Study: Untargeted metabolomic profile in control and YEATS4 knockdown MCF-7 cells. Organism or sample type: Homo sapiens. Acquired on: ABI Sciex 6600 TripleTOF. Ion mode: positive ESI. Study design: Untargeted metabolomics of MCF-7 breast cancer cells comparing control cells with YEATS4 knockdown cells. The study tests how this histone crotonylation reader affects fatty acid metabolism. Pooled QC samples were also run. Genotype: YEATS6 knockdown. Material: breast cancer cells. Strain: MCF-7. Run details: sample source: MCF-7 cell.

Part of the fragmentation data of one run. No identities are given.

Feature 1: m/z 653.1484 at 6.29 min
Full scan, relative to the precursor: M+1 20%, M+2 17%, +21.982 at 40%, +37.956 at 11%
mass/charge | Int.
---: | ---:
162.026 | 0.020
179.052 | 0.143
185.972 | 0.010
199.931 | 0.010
203.102 | 0.010
205.069 | 0.010
212.001 | 0.010
233.074 | 0.030
247.777 | 0.010
258.204 | 0.010
271.019 | 0.010
283.264 | 0.010
290.071 | 0.010
290.804 | 0.010
292.924 | 0.010
302.062 | 0.010
308.108 | 0.525
312.055 | 0.030
328.042 | 0.020
346.052 | 1.000
364.074 | 0.020
490.118 | 0.020
524.096 | 0.084
601.138 | 0.020
615.404 | 0.020
619.161 | 0.020
621.797 | 0.020
635.139 | 0.164

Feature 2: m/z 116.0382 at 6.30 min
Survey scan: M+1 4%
mass/charge | Int.
---: | ---:
41.041 | 0.021
43.018 | 0.043
44.938 | 0.021
46.024 | 0.018
50.932 | 0.018
53.900 | 0.018
54.916 | 0.018
55.938 | 0.018
58.069 | 0.018
58.976 | 0.021
59.930 | 0.018
62.022 | 0.018
62.992 | 0.018
64.052 | 0.018
64.966 | 0.018
66.986 | 0.018
68.050 | 0.064
70.068 | 1.000
71.934 | 0.021
74.024 | 0.043
78.984 | 0.018
80.926 | 0.018
81.111 | 0.018
83.881 | 0.018
84.880 | 0.021
87.901 | 0.021
88.123 | 0.018
91.127 | 0.021

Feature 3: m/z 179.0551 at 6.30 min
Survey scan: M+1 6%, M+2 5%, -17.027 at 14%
mass/charge | Int.
---: | ---:
40.929 | 0.051
43.043 | 0.102
57.985 | 0.051
58.997 | 0.607
68.052 | 0.102
70.068 | 0.051
71.072 | 0.051
73.013 | 0.051
76.024 | 1.000
86.991 | 0.051
95.071 | 0.051
106.862 | 0.051
107.949 | 0.051
116.018 | 0.051
120.085 | 0.051
121.091 | 0.044
122.064 | 0.044
123.897 | 0.044
124.077 | 0.044
126.972 | 0.044
128.048 | 0.044
129.022 | 0.044
130.980 | 0.044
132.084 | 0.051
137.087 | 0.102
164.877 | 0.051
171.109 | 0.102
176.890 | 0.051

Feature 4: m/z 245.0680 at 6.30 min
mass/charge | Int.
---: | ---:
44.049 | 0.069
57.011 | 0.069
58.991 | 0.069
60.928 | 0.069
69.094 | 0.069
70.066 | 0.138
76.029 | 0.069
80.058 | 0.138
84.046 | 0.207
85.047 | 0.069
86.070 | 0.069
86.993 | 0.069
88.108 | 0.069
96.044 | 0.069
99.059 | 0.276
102.976 | 0.069
103.998 | 0.069
110.066 | 0.069
114.042 | 0.345
116.077 | 0.207
124.014 | 0.138
125.033 | 0.069
134.008 | 0.069
140.005 | 0.069
141.067 | 0.069
142.033 | 1.000
143.991 | 0.069
147.904 | 0.069

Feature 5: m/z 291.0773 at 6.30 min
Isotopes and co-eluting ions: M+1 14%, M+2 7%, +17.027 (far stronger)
mass/charge | Int.
---: | ---:
55.020 | 0.066
58.068 | 0.198
58.994 | 0.132
68.033 | 0.066
76.015 | 0.066
83.066 | 0.066
84.045 | 0.198
85.042 | 0.132
90.056 | 0.132
96.022 | 0.066
98.013 | 0.066
110.981 | 0.066
114.039 | 0.066
116.018 | 0.527
124.028 | 0.132
127.048 | 0.066
129.057 | 0.066
130.058 | 0.198
142.036 | 1.000
144.018 | 0.198
162.026 | 0.263
169.105 | 0.132
171.996 | 0.132
185.970 | 0.132
188.063 | 0.132
216.116 | 0.132
227.067 | 0.132
245.079 | 0.263

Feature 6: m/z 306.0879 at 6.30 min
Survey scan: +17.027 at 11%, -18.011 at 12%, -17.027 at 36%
mass/charge | Int.
---: | ---:
55.021 | 0.089
74.006 | 0.119
76.043 | 0.358
83.063 | 0.060
84.045 | 0.354
85.042 | 0.444
92.017 | 0.494
102.001 | 0.060
112.024 | 0.089
113.036 | 0.219
129.070 | 0.149
130.053 | 1.000
131.049 | 0.614
140.020 | 0.215
142.036 | 0.119
153.076 | 0.089
156.073 | 0.089
158.035 | 0.182
160.011 | 0.161
169.070 | 0.119
177.040 | 0.663
181.064 | 0.149
185.044 | 0.223
186.028 | 0.436
214.026 | 0.119
231.060 | 0.119
242.070 | 0.089
243.053 | 0.300

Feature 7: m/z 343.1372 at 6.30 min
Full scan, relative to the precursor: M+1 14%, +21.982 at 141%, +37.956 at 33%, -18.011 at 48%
mass/charge | Int.
---: | ---:
55.019 | 0.250
61.031 | 0.250
69.031 | 0.250
70.067 | 0.750
73.030 | 0.500
85.034 | 1.000
91.039 | 1.000
97.030 | 0.250
100.064 | 0.250
107.066 | 0.250
112.027 | 0.250
117.117 | 0.250
127.043 | 0.500
130.057 | 0.500
131.041 | 0.250
145.054 | 0.250
150.105 | 0.250
163.063 | 0.250
173.098 | 0.500
177.042 | 0.750
180.841 | 0.250
181.079 | 0.250
185.042 | 0.250
186.041 | 0.250
193.028 | 0.250
193.856 | 0.250
240.243 | 0.500
243.057 | 0.500

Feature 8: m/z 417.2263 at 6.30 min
mass/charge | Int.
---: | ---:
46.066 | 0.489
70.068 | 0.244
85.032 | 0.098
88.041 | 0.146
115.086 | 0.330
116.074 | 0.386
133.108 | 0.098
141.108 | 0.195
145.054 | 0.049
147.121 | 0.049
158.102 | 0.244
203.154 | 1.000
212.119 | 0.098
214.092 | 0.098
215.074 | 0.195
231.109 | 0.146
232.110 | 0.098
236.105 | 0.098
255.113 | 0.146
273.134 | 0.244
280.130 | 0.098
301.157 | 0.098
330.159 | 0.098
347.175 | 0.146
354.184 | 0.098
355.144 | 0.098
372.169 | 0.098
399.211 | 0.098

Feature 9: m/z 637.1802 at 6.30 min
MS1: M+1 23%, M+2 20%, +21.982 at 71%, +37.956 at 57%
mass/charge | Int.
---: | ---:
179.056 | 0.036
201.038 | 0.023
233.063 | 0.014
290.089 | 0.014
304.128 | 0.014
308.106 | 0.292
313.057 | 0.018
330.087 | 1.000
417.223 | 0.014
508.125 | 0.014
518.274 | 0.014
619.180 | 0.023

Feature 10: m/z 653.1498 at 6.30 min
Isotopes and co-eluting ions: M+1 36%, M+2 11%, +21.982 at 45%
mass/charge | Int.
---: | ---:
199.980 | 0.015
290.101 | 0.022
302.061 | 0.015
328.060 | 0.015
330.085 | 0.104
344.990 | 0.015
346.053 | 1.000
350.109 | 0.015
364.059 | 0.022
524.101 | 0.082
526.120 | 0.015
560.086 | 0.015
578.116 | 0.022
601.160 | 0.015
601.322 | 0.015
617.125 | 0.015
619.180 | 0.015
635.148 | 0.108
637.168 | 0.015
651.154 | 0.015
653.153 | 0.758

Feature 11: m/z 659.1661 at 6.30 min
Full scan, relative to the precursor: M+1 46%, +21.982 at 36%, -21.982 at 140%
mass/charge | Int.
---: | ---:
223.024 | 0.019
300.168 | 0.019
330.085 | 0.063
334.064 | 0.019
335.049 | 0.019
346.055 | 0.097
352.073 | 1.000
495.397 | 0.019
641.154 | 0.019
653.138 | 0.093
659.172 | 0.067

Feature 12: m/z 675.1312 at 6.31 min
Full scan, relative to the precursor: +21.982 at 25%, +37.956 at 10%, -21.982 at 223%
mass/charge | Int.
---: | ---:
180.116 | 0.029
184.904 | 0.029
201.020 | 0.029
213.135 | 0.029
213.928 | 0.029
223.015 | 0.058
226.263 | 0.029
228.229 | 0.029
248.882 | 0.029
282.690 | 0.029
305.286 | 0.029
308.102 | 0.058
310.016 | 0.029
317.930 | 0.029
323.078 | 0.029
330.095 | 0.088
346.068 | 0.029
352.071 | 0.288
368.041 | 0.954
386.039 | 0.058
546.105 | 0.088
561.823 | 0.058
641.169 | 0.058
648.313 | 0.058
657.117 | 0.117
659.172 | 0.058
659.323 | 0.058
675.136 | 1.000

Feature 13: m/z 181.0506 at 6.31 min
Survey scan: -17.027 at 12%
mass/charge | Int.
---: | ---:
45.038 | 0.015
49.924 | 0.015
54.988 | 0.102
60.993 | 0.029
63.003 | 0.015
71.955 | 0.073
78.024 | 0.015
80.050 | 0.015
83.064 | 0.015
95.115 | 0.015
97.002 | 0.029
98.979 | 1.000
107.053 | 0.015
111.016 | 0.015
121.061 | 0.013
122.101 | 0.015
123.872 | 0.015
125.008 | 0.013
125.110 | 0.015
126.133 | 0.013
127.066 | 0.013
128.928 | 0.013
130.134 | 0.013
134.943 | 0.013
135.100 | 0.029
136.121 | 0.013
143.878 | 0.015
166.165 | 0.015

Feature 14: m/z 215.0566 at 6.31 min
mass/charge | Int.
---: | ---:
54.047 | 0.172
58.063 | 0.172
67.055 | 0.172
70.068 | 0.172
71.060 | 0.172
72.069 | 0.172
85.863 | 0.172
96.973 | 0.172
98.978 | 1.000
108.067 | 0.172
116.090 | 0.172
117.076 | 0.172
124.027 | 0.172
128.053 | 0.172
139.937 | 0.172
140.163 | 0.148
140.916 | 0.148
141.050 | 0.344
145.103 | 0.148
146.012 | 0.148
146.163 | 0.148
147.933 | 0.148
149.059 | 0.148
164.165 | 0.172
187.068 | 0.344
188.984 | 0.172
199.009 | 0.172
207.834 | 0.172

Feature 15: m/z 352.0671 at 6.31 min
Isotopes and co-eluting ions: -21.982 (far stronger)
mass/charge | Int.
---: | ---:
49.028 | 0.087
70.067 | 0.173
120.008 | 0.260
124.064 | 0.087
128.072 | 0.087
130.045 | 0.087
132.001 | 0.087
138.070 | 0.087
143.124 | 0.087
156.082 | 0.173
157.117 | 0.087
174.018 | 0.260
177.111 | 0.173
179.048 | 0.173
188.044 | 0.173
189.022 | 0.173
199.060 | 0.173
205.996 | 0.433
213.037 | 0.173
223.017 | 1.000
228.066 | 0.173
288.070 | 0.173
289.027 | 0.173
301.055 | 0.173
307.047 | 0.173
334.054 | 0.173
335.041 | 0.346
352.068 | 0.346

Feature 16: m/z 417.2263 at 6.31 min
mass/charge | Int.
---: | ---:
46.066 | 0.114
70.068 | 0.094
88.044 | 0.033
100.042 | 0.022
115.088 | 0.070
116.073 | 0.059
129.057 | 0.022
140.125 | 0.033
141.110 | 0.033
158.098 | 0.079
174.020 | 0.022
196.066 | 0.022
203.158 | 0.349
212.110 | 0.033
213.104 | 0.033
215.078 | 0.055
220.085 | 0.022
231.111 | 0.055
255.116 | 0.044
256.104 | 0.022
273.127 | 0.063
301.170 | 0.022
311.227 | 0.022
312.153 | 0.022
347.167 | 0.033
354.149 | 0.078
399.216 | 0.044
417.223 | 1.000

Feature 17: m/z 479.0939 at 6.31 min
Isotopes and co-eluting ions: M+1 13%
mass/charge | Int.
---: | ---:
70.069 | 0.012
88.041 | 0.024
99.056 | 0.012
115.091 | 0.012
129.103 | 0.012
138.052 | 0.012
144.109 | 0.012
157.130 | 0.012
158.093 | 0.024
186.083 | 0.012
193.037 | 0.012
203.154 | 0.036
211.147 | 0.012
217.003 | 0.060
231.107 | 0.024
235.117 | 0.036
267.068 | 0.048
271.020 | 0.024
273.136 | 0.024
302.061 | 0.048
307.140 | 0.024
312.061 | 0.048
328.045 | 0.060
329.023 | 0.024
330.077 | 0.024
332.056 | 0.036
346.053 | 1.000
417.226 | 0.082

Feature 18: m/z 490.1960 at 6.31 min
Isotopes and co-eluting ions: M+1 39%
mass/charge | Int.
---: | ---:
84.046 | 0.080
102.058 | 0.080
118.105 | 0.020
126.901 | 0.020
130.053 | 0.181
131.004 | 0.020
132.056 | 0.020
142.050 | 0.020
147.082 | 0.060
148.063 | 1.000
163.074 | 0.020
178.783 | 0.020
208.114 | 0.020
222.929 | 0.020
229.094 | 0.020
249.774 | 0.020
290.014 | 0.020
292.136 | 0.020
301.018 | 0.020
327.157 | 0.020
328.022 | 0.020
346.053 | 0.280
357.019 | 0.020
371.186 | 0.020
379.003 | 0.020
393.397 | 0.020
410.003 | 0.020
465.702 | 0.020

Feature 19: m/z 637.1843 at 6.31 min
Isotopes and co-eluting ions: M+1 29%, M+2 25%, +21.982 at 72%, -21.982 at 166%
mass/charge | Int.
---: | ---:
84.046 | 0.014
148.065 | 0.023
304.130 | 0.014
329.079 | 0.014
330.087 | 1.000
619.148 | 0.014

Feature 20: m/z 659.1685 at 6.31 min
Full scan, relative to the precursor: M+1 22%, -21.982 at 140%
mass/charge | Int.
---: | ---:
223.024 | 0.027
330.085 | 0.217
335.044 | 0.014
352.068 | 1.000
637.186 | 0.014
641.130 | 0.014
659.161 | 0.057

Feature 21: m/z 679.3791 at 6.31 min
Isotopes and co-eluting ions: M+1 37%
mass/charge | Int.
---: | ---:
76.023 | 0.026
110.119 | 0.026
123.049 | 0.026
171.136 | 0.026
206.927 | 0.026
217.008 | 0.026
223.032 | 0.026
234.792 | 0.026
240.989 | 0.026
255.111 | 0.026
256.709 | 0.026
273.122 | 0.026
308.074 | 0.026
313.162 | 0.026
322.214 | 0.026
330.100 | 0.026
335.052 | 0.026
337.015 | 0.026
352.071 | 0.373
368.308 | 0.052
369.063 | 0.026
372.164 | 0.026
373.005 | 0.026
374.029 | 0.026
388.171 | 0.026
524.081 | 0.052
532.305 | 0.052
679.386 | 1.000

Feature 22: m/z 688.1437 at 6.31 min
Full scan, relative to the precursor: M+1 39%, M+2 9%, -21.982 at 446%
mass/charge | Int.
---: | ---:
85.107 | 0.103
178.096 | 0.051
232.093 | 0.103
250.108 | 0.522
296.955 | 0.103
298.058 | 0.103
314.973 | 0.103
341.072 | 0.154
342.041 | 0.103
346.053 | 0.154
359.072 | 0.154
370.071 | 0.103
399.163 | 0.103
422.022 | 0.257
439.048 | 0.154
450.044 | 0.154
518.050 | 0.154
536.050 | 0.363
553.073 | 0.154
568.123 | 0.154
573.129 | 0.103
628.161 | 0.103
653.099 | 0.103
670.288 | 0.103
671.125 | 0.974
679.141 | 0.103
679.375 | 0.366
688.151 | 1.000

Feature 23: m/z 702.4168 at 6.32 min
mass/charge | Int.
---: | ---:
86.089 | 0.333
100.008 | 0.333
157.098 | 0.333
162.868 | 0.333
211.229 | 0.333
242.197 | 0.333
250.114 | 0.333
285.084 | 0.333
298.070 | 0.333
328.338 | 0.333
330.103 | 0.333
343.016 | 0.333
346.050 | 0.333
352.092 | 0.333
360.064 | 0.333
362.133 | 0.333
374.034 | 0.333
422.022 | 0.667
439.028 | 0.333
464.944 | 0.333
476.089 | 0.333
484.767 | 0.667
488.260 | 0.333
504.311 | 0.333
536.056 | 0.667
553.070 | 0.333
671.118 | 0.667
688.147 | 1.000

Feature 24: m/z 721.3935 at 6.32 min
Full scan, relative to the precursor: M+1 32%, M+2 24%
mass/charge | Int.
---: | ---:
43.050 | 0.017
77.927 | 0.015
154.832 | 0.017
161.858 | 0.017
300.154 | 0.017
428.177 | 0.017
483.455 | 0.017
529.365 | 0.015
533.021 | 0.015
533.505 | 0.015
534.859 | 0.015
535.542 | 0.015
538.111 | 0.015
544.845 | 0.015
545.317 | 0.015
545.875 | 0.015
546.877 | 0.015
550.284 | 0.015
574.021 | 0.017
595.241 | 0.017
602.860 | 0.017
620.926 | 0.017
643.259 | 0.017
700.125 | 0.017
702.410 | 0.087
703.371 | 0.017
719.158 | 0.035
721.402 | 1.000

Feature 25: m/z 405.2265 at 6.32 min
mass/charge | Int.
---: | ---:
60.047 | 0.027
70.066 | 0.145
74.064 | 0.093
85.033 | 0.020
112.091 | 0.034
115.091 | 0.057
116.074 | 0.091
130.069 | 0.034
144.080 | 0.048
158.096 | 0.097
163.063 | 0.027
175.123 | 0.257
179.054 | 0.060
185.095 | 0.027
213.091 | 0.088
227.118 | 0.027
233.072 | 0.046
241.137 | 0.034
245.138 | 0.027
259.147 | 0.195
308.101 | 0.061
310.164 | 0.054
352.176 | 0.055
361.194 | 0.037
363.195 | 0.027
369.195 | 0.027
387.216 | 0.098
405.227 | 1.000

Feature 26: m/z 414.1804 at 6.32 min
mass/charge | Int.
---: | ---:
70.068 | 0.400
73.029 | 0.400
74.063 | 0.200
102.053 | 0.400
110.072 | 1.000
112.091 | 0.400
120.069 | 0.400
128.057 | 0.200
129.098 | 0.200
138.065 | 0.200
144.073 | 0.200
156.085 | 0.800
157.080 | 0.200
158.100 | 0.600
166.036 | 0.200
169.103 | 0.200
175.126 | 0.400
179.061 | 0.600
183.150 | 0.200
186.075 | 0.400
221.115 | 0.400
244.175 | 0.400
246.109 | 0.600
259.156 | 0.400
264.116 | 0.600
267.118 | 0.400
396.186 | 0.400
405.233 | 0.995

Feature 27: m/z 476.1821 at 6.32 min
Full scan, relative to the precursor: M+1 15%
mass/charge | Int.
---: | ---:
61.030 | 0.019
73.034 | 0.037
74.029 | 0.093
85.029 | 0.074
88.041 | 0.185
91.041 | 0.093
97.033 | 0.019
103.040 | 0.037
116.036 | 0.233
121.980 | 0.019
127.046 | 0.037
129.106 | 0.019
130.050 | 0.019
133.093 | 0.019
134.048 | 1.000
145.057 | 0.159
156.078 | 0.019
163.065 | 0.608
168.105 | 0.019
176.063 | 0.019
196.166 | 0.019
199.028 | 0.019
207.036 | 0.019
213.069 | 0.019
271.091 | 0.037
330.089 | 0.037
342.982 | 0.056
458.279 | 0.037

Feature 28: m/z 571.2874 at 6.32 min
mass/charge | Int.
---: | ---:
40.047 | 0.032
69.946 | 0.032
88.042 | 0.032
94.960 | 0.064
116.039 | 0.032
134.048 | 0.129
145.050 | 0.032
155.832 | 0.032
163.076 | 0.032
180.093 | 1.000
204.062 | 0.032
211.031 | 0.032
244.180 | 0.032
273.982 | 0.032
306.293 | 0.032
309.108 | 0.032
318.669 | 0.032
328.042 | 0.032
381.444 | 0.032
409.217 | 0.032
420.008 | 0.032
443.505 | 0.032
451.260 | 0.032
456.203 | 0.032
464.516 | 0.064
492.697 | 0.032
516.138 | 0.032
553.267 | 0.064

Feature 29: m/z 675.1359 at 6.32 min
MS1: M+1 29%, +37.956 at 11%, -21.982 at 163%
mass/charge | Int.
---: | ---:
115.032 | 0.028
180.097 | 0.114
188.236 | 0.028
197.135 | 0.028
228.137 | 0.028
236.243 | 0.028
308.098 | 0.057
330.079 | 0.057
332.074 | 0.028
346.070 | 0.085
357.157 | 0.028
368.045 | 1.000
386.038 | 0.085
442.216 | 0.028
461.863 | 0.028
471.271 | 0.028
472.290 | 0.028
520.092 | 0.028
528.084 | 0.028
542.059 | 0.028
546.094 | 0.057
561.289 | 0.028
568.203 | 0.028
571.174 | 0.028
571.275 | 0.028
600.046 | 0.028
657.130 | 0.085
675.131 | 0.774

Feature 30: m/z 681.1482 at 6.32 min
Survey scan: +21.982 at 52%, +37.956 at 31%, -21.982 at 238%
mass/charge | Int.
---: | ---:
52.003 | 0.023
61.032 | 0.023
92.867 | 0.023
97.027 | 0.023
102.055 | 0.023
120.081 | 0.023
172.988 | 0.023
177.199 | 0.023
179.056 | 0.023
194.945 | 0.023
281.089 | 0.023
288.265 | 0.023
308.096 | 0.023
330.094 | 0.023
331.073 | 0.023
332.171 | 0.023
334.984 | 0.023
352.046 | 0.023
362.020 | 0.023
368.027 | 0.068
372.898 | 0.023
374.050 | 1.000
376.336 | 0.023
385.989 | 0.023
427.705 | 0.023
448.902 | 0.023
566.385 | 0.046
675.157 | 0.068

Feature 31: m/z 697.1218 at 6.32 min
mass/charge | Int.
---: | ---:
114.017 | 0.067
122.140 | 0.067
136.067 | 0.067
137.059 | 0.067
141.143 | 0.067
194.067 | 0.067
198.949 | 0.067
261.060 | 0.067
277.725 | 0.067
308.066 | 0.067
330.066 | 0.067
332.074 | 0.067
346.044 | 0.067
347.070 | 0.134
348.084 | 0.134
350.103 | 0.067
352.065 | 0.067
369.198 | 0.067
374.044 | 0.334
380.341 | 0.067
387.077 | 0.067
389.038 | 0.067
390.030 | 1.000
417.952 | 0.067
478.105 | 0.067
489.549 | 0.067
568.075 | 0.200
679.103 | 0.134

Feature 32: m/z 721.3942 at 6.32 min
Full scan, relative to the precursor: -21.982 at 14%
mass/charge | Int.
---: | ---:
85.975 | 0.015
127.937 | 0.015
143.076 | 0.015
152.951 | 0.015
154.072 | 0.015
182.142 | 0.015
187.120 | 0.015
322.199 | 0.015
374.050 | 0.015
383.205 | 0.015
390.022 | 0.045
396.939 | 0.015
413.999 | 0.015
414.234 | 0.015
439.828 | 0.013
514.690 | 0.015
567.995 | 0.015
582.322 | 0.015
616.332 | 0.015
651.156 | 0.015
670.727 | 0.015
674.098 | 0.015
697.122 | 0.045
697.371 | 0.015
704.283 | 0.015
704.440 | 0.015
719.138 | 0.015
721.397 | 1.000

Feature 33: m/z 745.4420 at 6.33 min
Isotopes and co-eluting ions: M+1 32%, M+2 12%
mass/charge | Int.
---: | ---:
226.161 | 0.006
244.175 | 0.033
389.187 | 0.010
456.341 | 0.008
474.262 | 0.006
502.261 | 0.017
721.393 | 0.025
743.138 | 0.008
745.438 | 1.000

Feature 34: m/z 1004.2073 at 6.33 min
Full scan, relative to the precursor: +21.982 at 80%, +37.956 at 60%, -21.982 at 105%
mass/charge | Int.
---: | ---:
125.071 | 0.017
131.972 | 0.017
144.877 | 0.017
145.940 | 0.017
183.196 | 0.017
221.845 | 0.017
243.170 | 0.017
244.191 | 0.017
259.905 | 0.017
290.203 | 0.017
314.919 | 0.017
330.110 | 0.034
348.254 | 0.017
357.242 | 0.017
389.179 | 0.034
413.196 | 0.017
426.854 | 0.034
480.440 | 0.017
494.186 | 0.017
502.258 | 0.017
520.121 | 0.017
529.386 | 0.017
530.250 | 0.017
588.913 | 0.017
697.104 | 0.314
745.442 | 1.000
764.273 | 0.034
1004.204 | 0.069

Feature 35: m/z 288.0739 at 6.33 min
mass/charge | Int.
---: | ---:
58.021 | 0.054
67.047 | 0.054
70.071 | 0.054
83.065 | 0.054
84.047 | 0.108
93.047 | 0.054
95.066 | 0.108
107.060 | 0.054
110.075 | 1.000
112.095 | 0.054
113.885 | 0.054
116.086 | 0.054
123.059 | 0.054
130.060 | 0.108
132.074 | 0.054
139.036 | 0.054
141.048 | 0.054
156.079 | 0.605
169.066 | 0.108
173.090 | 0.054
184.091 | 0.054
185.045 | 0.370
198.007 | 0.054
207.975 | 0.054
225.093 | 0.054
242.080 | 0.108
242.301 | 0.054
251.982 | 0.054

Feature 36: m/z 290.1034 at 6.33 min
mass/charge | Int.
---: | ---:
41.042 | 0.046
56.050 | 0.046
58.066 | 1.000
70.033 | 0.046
76.043 | 0.046
82.066 | 0.046
83.062 | 0.068
84.046 | 0.295
98.973 | 0.046
112.024 | 0.046
116.020 | 0.068
123.061 | 0.046
124.081 | 0.068
129.076 | 0.046
130.055 | 0.123
141.050 | 0.114
145.063 | 0.068
146.032 | 0.068
152.038 | 0.046
161.095 | 0.068
169.108 | 0.046
170.033 | 0.114
185.042 | 0.046
187.062 | 0.353
197.068 | 0.068
215.057 | 0.325
227.050 | 0.068
244.050 | 0.046

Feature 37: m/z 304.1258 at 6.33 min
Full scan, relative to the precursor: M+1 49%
mass/charge | Int.
---: | ---:
55.915 | 0.016
56.053 | 0.047
58.066 | 0.031
60.047 | 0.078
61.980 | 0.016
83.062 | 0.115
84.047 | 1.000
88.041 | 0.031
101.075 | 0.031
110.063 | 0.031
112.080 | 0.031
116.070 | 0.016
126.066 | 0.031
127.089 | 0.016
128.075 | 0.031
129.073 | 0.062
130.053 | 0.062
134.047 | 0.106
143.086 | 0.104
156.076 | 0.047
171.073 | 0.031
173.096 | 0.062
184.076 | 0.031
187.054 | 0.031
199.080 | 0.031
215.055 | 0.031
218.768 | 0.031
227.075 | 0.047

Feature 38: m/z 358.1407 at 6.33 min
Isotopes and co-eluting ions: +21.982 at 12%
mass/charge | Int.
---: | ---:
60.085 | 0.078
70.071 | 0.039
71.084 | 0.039
72.083 | 0.039
84.044 | 0.156
86.098 | 0.261
98.983 | 0.039
101.021 | 0.039
104.111 | 0.791
121.103 | 0.039
125.002 | 0.078
129.071 | 0.078
134.039 | 0.039
143.090 | 0.039
156.071 | 0.039
157.010 | 0.039
166.000 | 0.039
168.008 | 0.039
168.979 | 0.039
171.092 | 0.039
175.061 | 0.078
175.191 | 0.039
184.079 | 1.000
226.096 | 0.039
226.887 | 0.039
256.977 | 0.039
341.108 | 0.078
358.137 | 0.117

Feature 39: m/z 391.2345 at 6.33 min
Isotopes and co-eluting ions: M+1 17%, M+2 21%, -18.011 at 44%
mass/charge | Int.
---: | ---:
56.050 | 0.103
57.079 | 0.051
60.007 | 0.051
74.063 | 0.408
84.080 | 0.206
104.111 | 0.103
123.993 | 0.051
126.061 | 0.051
129.108 | 1.000
130.092 | 0.206
144.063 | 0.103
147.117 | 0.455
149.027 | 0.517
152.956 | 0.051
156.078 | 0.051
157.107 | 0.051
163.092 | 0.051
184.081 | 0.154
199.112 | 0.103
230.152 | 0.257
231.142 | 0.103
248.175 | 0.395
271.213 | 0.103
289.050 | 0.103
296.166 | 0.103
337.205 | 0.103
355.215 | 0.257
373.219 | 0.154

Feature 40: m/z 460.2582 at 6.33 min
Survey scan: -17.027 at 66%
mass/charge | Int.
---: | ---:
70.000 | 0.250
72.081 | 1.000
75.099 | 0.250
84.083 | 0.250
88.042 | 0.250
101.103 | 0.250
118.095 | 0.250
129.104 | 0.500
130.092 | 0.250
138.915 | 0.250
142.031 | 0.250
147.119 | 0.750
149.032 | 0.250
156.081 | 0.250
157.078 | 0.250
166.081 | 0.250
173.123 | 0.250
175.119 | 0.250
180.169 | 0.250
183.156 | 0.250
187.004 | 0.250
188.032 | 0.250
194.120 | 0.250
246.186 | 0.500
248.164 | 0.500
391.228 | 0.750
442.233 | 0.500
460.264 | 0.994

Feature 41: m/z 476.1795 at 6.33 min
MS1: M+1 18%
mass/charge | Int.
---: | ---:
61.032 | 0.029
69.036 | 0.015
70.030 | 0.029
73.029 | 0.029
74.025 | 0.073
85.030 | 0.073
88.041 | 0.125
91.041 | 0.129
97.033 | 0.058
103.044 | 0.044
116.038 | 0.272
117.059 | 0.029
127.046 | 0.029
129.082 | 0.015
133.022 | 0.015
134.048 | 1.000
141.090 | 0.015
145.057 | 0.164
148.048 | 0.015
155.087 | 0.029
163.061 | 0.311
177.114 | 0.015
179.087 | 0.015
221.092 | 0.029
273.291 | 0.029
330.079 | 0.029
342.992 | 0.029
460.300 | 0.029

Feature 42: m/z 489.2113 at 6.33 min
mass/charge | Int.
---: | ---:
44.002 | 0.062
46.029 | 0.062
80.940 | 0.062
84.055 | 0.062
91.041 | 0.062
110.010 | 0.062
116.042 | 0.124
127.045 | 0.124
129.104 | 0.062
130.053 | 0.309
134.050 | 0.186
147.081 | 1.000
163.059 | 0.124
171.082 | 0.062
187.174 | 0.062
200.138 | 0.062
201.124 | 0.124
201.243 | 0.062
226.161 | 0.062
230.131 | 0.062
243.054 | 0.062
244.057 | 0.062
247.078 | 0.062
254.276 | 0.062
261.066 | 0.062
261.762 | 0.062
263.219 | 0.062
282.692 | 0.062

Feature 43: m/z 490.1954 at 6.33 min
mass/charge | Int.
---: | ---:
56.050 | 0.037
70.068 | 0.019
84.046 | 0.169
86.098 | 0.019
101.069 | 0.019
102.055 | 0.093
123.027 | 0.019
126.046 | 0.019
129.108 | 0.019
130.056 | 0.131
131.055 | 0.037
147.080 | 0.093
148.065 | 1.000
149.050 | 0.019
162.020 | 0.019
163.067 | 0.037
187.091 | 0.019
188.105 | 0.019
189.037 | 0.019
190.810 | 0.019
215.088 | 0.019
261.755 | 0.019
262.098 | 0.037
283.787 | 0.019
295.173 | 0.019
306.886 | 0.019
310.115 | 0.019
357.008 | 0.037

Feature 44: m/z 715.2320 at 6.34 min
mass/charge | Int.
---: | ---:
84.046 | 0.050
96.015 | 0.050
130.052 | 0.099
148.060 | 0.149
194.007 | 0.050
207.097 | 0.050
218.110 | 0.050
286.271 | 0.050
308.098 | 0.099
325.349 | 0.050
330.084 | 0.099
358.379 | 0.050
365.131 | 0.099
387.672 | 0.050
400.005 | 0.050
405.974 | 0.050
407.990 | 0.099
433.529 | 0.050
438.747 | 0.050
444.130 | 0.050
455.273 | 0.399
490.230 | 0.099
504.850 | 0.050
526.551 | 0.099
567.345 | 0.099
568.313 | 0.099
697.374 | 0.099
715.242 | 1.000

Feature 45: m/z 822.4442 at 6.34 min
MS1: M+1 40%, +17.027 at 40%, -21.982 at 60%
mass/charge | Int.
---: | ---:
102.092 | 0.064
117.082 | 0.064
154.888 | 0.064
164.863 | 0.064
168.865 | 0.127
173.123 | 0.064
187.967 | 0.064
215.862 | 0.064
304.189 | 0.064
306.155 | 0.064
332.107 | 0.064
347.727 | 0.064
348.005 | 0.064
377.425 | 0.064
405.793 | 0.064
407.383 | 0.064
412.028 | 0.064
417.963 | 0.064
421.366 | 0.064
445.004 | 0.064
455.270 | 0.127
531.111 | 0.064
549.192 | 0.064
552.144 | 0.064
568.316 | 0.127
715.250 | 0.191
715.381 | 0.127
822.437 | 1.000

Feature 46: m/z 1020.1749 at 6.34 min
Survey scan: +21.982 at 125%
mass/charge | Int.
---: | ---:
95.983 | 0.058
114.901 | 0.058
178.804 | 0.058
201.149 | 0.058
277.313 | 0.058
312.977 | 0.058
330.087 | 0.115
419.364 | 0.058
459.306 | 0.058
461.223 | 0.058
514.878 | 0.058
531.406 | 0.058
567.275 | 0.058
580.801 | 0.058
586.450 | 0.058
612.931 | 0.058
656.139 | 0.058
664.967 | 0.058
698.124 | 0.058
712.126 | 0.058
713.086 | 1.000
714.081 | 0.058
722.515 | 0.058
781.507 | 0.058
808.135 | 0.115
821.546 | 0.058
822.437 | 0.230
1020.179 | 0.382

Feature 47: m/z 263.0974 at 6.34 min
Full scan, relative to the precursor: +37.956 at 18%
mass/charge | Int.
---: | ---:
45.067 | 0.160
48.924 | 0.321
71.076 | 0.160
72.898 | 0.160
84.047 | 1.000
98.026 | 0.160
102.062 | 0.160
114.890 | 0.160
116.048 | 0.160
126.063 | 0.321
130.058 | 0.321
134.048 | 0.160
136.044 | 0.802
152.043 | 0.160
154.056 | 0.321
154.870 | 0.160
164.041 | 0.160
166.067 | 0.160
175.132 | 0.160
182.060 | 0.160
183.063 | 0.137
183.226 | 0.137
184.975 | 0.137
192.982 | 0.160
210.044 | 0.160
217.171 | 0.160
218.781 | 0.160
234.184 | 0.160

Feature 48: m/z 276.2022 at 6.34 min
mass/charge | Int.
---: | ---:
44.052 | 0.079
56.050 | 0.158
57.018 | 0.079
58.067 | 0.079
60.058 | 0.158
70.068 | 0.317
71.051 | 0.158
72.083 | 0.238
74.059 | 0.317
84.050 | 0.396
85.032 | 0.079
100.080 | 0.317
102.092 | 0.781
106.101 | 0.079
110.058 | 0.079
112.079 | 0.158
116.076 | 0.238
130.055 | 0.238
136.049 | 0.158
146.084 | 0.441
147.078 | 0.158
156.067 | 0.158
158.098 | 0.317
172.071 | 0.158
173.092 | 0.238
175.123 | 1.000
223.124 | 0.158
259.149 | 0.158

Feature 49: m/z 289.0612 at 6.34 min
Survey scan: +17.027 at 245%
mass/charge | Int.
---: | ---:
46.052 | 0.105
69.069 | 0.105
70.069 | 0.105
71.067 | 0.105
84.048 | 0.105
110.070 | 0.210
111.078 | 0.315
112.024 | 0.420
115.097 | 0.105
124.092 | 0.210
126.032 | 0.105
130.093 | 0.105
140.017 | 0.623
150.071 | 0.105
153.072 | 0.210
156.080 | 0.210
157.085 | 0.105
158.035 | 0.210
160.144 | 0.105
168.030 | 0.105
168.990 | 0.105
175.126 | 0.210
180.052 | 0.105
181.056 | 0.105
182.013 | 0.105
186.029 | 1.000
188.098 | 0.105
243.054 | 0.615

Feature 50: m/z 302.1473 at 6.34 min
mass/charge | Int.
---: | ---:
42.983 | 0.040
44.049 | 0.040
57.072 | 0.040
69.090 | 0.040
70.064 | 0.119
84.017 | 0.040
86.064 | 1.000
98.950 | 0.040
102.053 | 0.040
110.075 | 0.079
130.058 | 0.040
132.072 | 0.301
136.090 | 0.040
140.020 | 0.040
141.051 | 0.040
143.088 | 0.916
144.041 | 0.040
147.087 | 0.040
156.083 | 0.079
165.065 | 0.040
171.083 | 0.158
173.098 | 0.040
181.096 | 0.040
186.001 | 0.040
201.004 | 0.040
231.147 | 0.079
245.120 | 0.158
267.102 | 0.079

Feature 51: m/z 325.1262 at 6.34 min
mass/charge | Int.
---: | ---:
47.055 | 0.333
57.033 | 0.667
61.031 | 0.333
76.045 | 0.667
84.048 | 0.333
85.030 | 0.667
88.078 | 0.667
91.038 | 1.000
94.012 | 0.333
97.035 | 0.333
98.064 | 0.333
102.060 | 0.333
109.029 | 0.333
113.042 | 0.333
115.038 | 0.333
130.055 | 1.000
131.033 | 0.333
136.067 | 0.333
137.018 | 0.333
138.066 | 0.333
143.087 | 0.667
145.050 | 0.333
153.865 | 0.333
162.069 | 0.333
167.073 | 0.333
179.044 | 0.667
244.055 | 0.667
298.820 | 1.000
